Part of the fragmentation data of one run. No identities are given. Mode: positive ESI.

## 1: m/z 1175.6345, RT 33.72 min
dominant: 1105.3149	1106.3423	1173.8152
intermediate: 699.3052	904.7303	928.1902	961.5136	1081.3486	1108.4327	1127.7800	1131.4106	1132.1045	1139.8036	1159.2844

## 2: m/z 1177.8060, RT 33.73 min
dominant: 340.9386	614.7853
intermediate: 614.1367
minor: 249.0176	304.9453	322.9045	341.9796	362.9588	615.7795	635.0416	884.5621	885.7667	907.2775	1158.7158

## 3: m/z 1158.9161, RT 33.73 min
dominant: 912.3749	945.5737	950.2522	1005.1133	1109.3682	1138.6726	1140.5020
intermediate: 407.3129	819.4018	868.9680	1025.4966	1071.4557	1141.4061	1142.5233

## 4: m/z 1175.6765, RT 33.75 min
dominant: 1105.3240	1127.9320
intermediate: 407.3012	562.2927	885.3162	960.2686	987.7378	1019.8452	1106.2202	1107.2966	1135.2057	1155.1477	1158.8687	1173.3879

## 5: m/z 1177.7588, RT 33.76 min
dominant: 340.8462	614.6918
intermediate: 615.6486
minor: 248.9748	304.9728	322.8665	341.9944	362.8853	612.7897	614.0552	635.0529	884.4448	907.2645	1159.4640

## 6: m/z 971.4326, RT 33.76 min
dominant: 939.2919	953.2627
intermediate: 248.8325	940.2888	954.1951
minor: 230.9426	587.3203	803.3074

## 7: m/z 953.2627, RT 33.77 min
dominant: 248.9124	529.1164	599.1295
intermediate: 230.9163	337.1618	407.2025	585.1340	603.0868	655.2293	673.1073
minor: 449.2197	530.1564	586.1453	600.0934

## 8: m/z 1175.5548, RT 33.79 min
dominant: 1105.1858	1106.2460
intermediate: 340.8093	1107.5011	1157.5635
minor: 575.2576	858.7119	902.0508	971.5767	1049.0807	1081.9602	1129.1343	1130.2395	1155.6875

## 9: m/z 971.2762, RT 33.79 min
dominant: 939.1666	953.1296
intermediate: 248.9279	940.3138	954.2657
minor: 230.9713	587.4065	803.2749

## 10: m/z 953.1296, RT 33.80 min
dominant: 248.8585	529.0577	585.0101	598.9641
intermediate: 230.9379	337.2015	407.2665	602.9965	655.1528
minor: 389.1736	530.0258	600.0605	673.2219	723.2408

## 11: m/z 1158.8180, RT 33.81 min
dominant: 322.6846	341.0444	406.2943	434.6968	1138.9910	1140.2245	1141.4097	1157.2109
intermediate: 249.0280	841.5540	902.7903	1070.3201	1071.2385	1121.1960

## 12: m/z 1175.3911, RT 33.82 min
dominant: 1105.2616	1106.3127
intermediate: 340.8516	1107.5422	1157.2488	1158.5781	1173.3506
minor: 481.1569	562.3434	902.5942	1038.5437	1045.7764	1127.2966	1155.6851

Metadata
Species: Natronocalculus amylovorans
MS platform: LTQ XL
Study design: Intact polar lipids of halo(alkali)philic archaea from hypersaline lakes were profiled, one run per strain. The design is a survey of lipid composition across species, with no experimental treatment.
Preparation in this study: Freeze-dried biomass extracted by modified Bligh-Dyer, redissolved in hexane:isopropanol:water, analysed by normal-phase HPLC-ion trap MS (LTQ XL).
Material: archaeal biomass lipid extract
Setting: hypersaline lake isolate
Data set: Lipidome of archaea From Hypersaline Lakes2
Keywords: amylolytic natronoarchaea, sulfur-respiring haloarchaea, hypersaline lakes, lipids, archaea
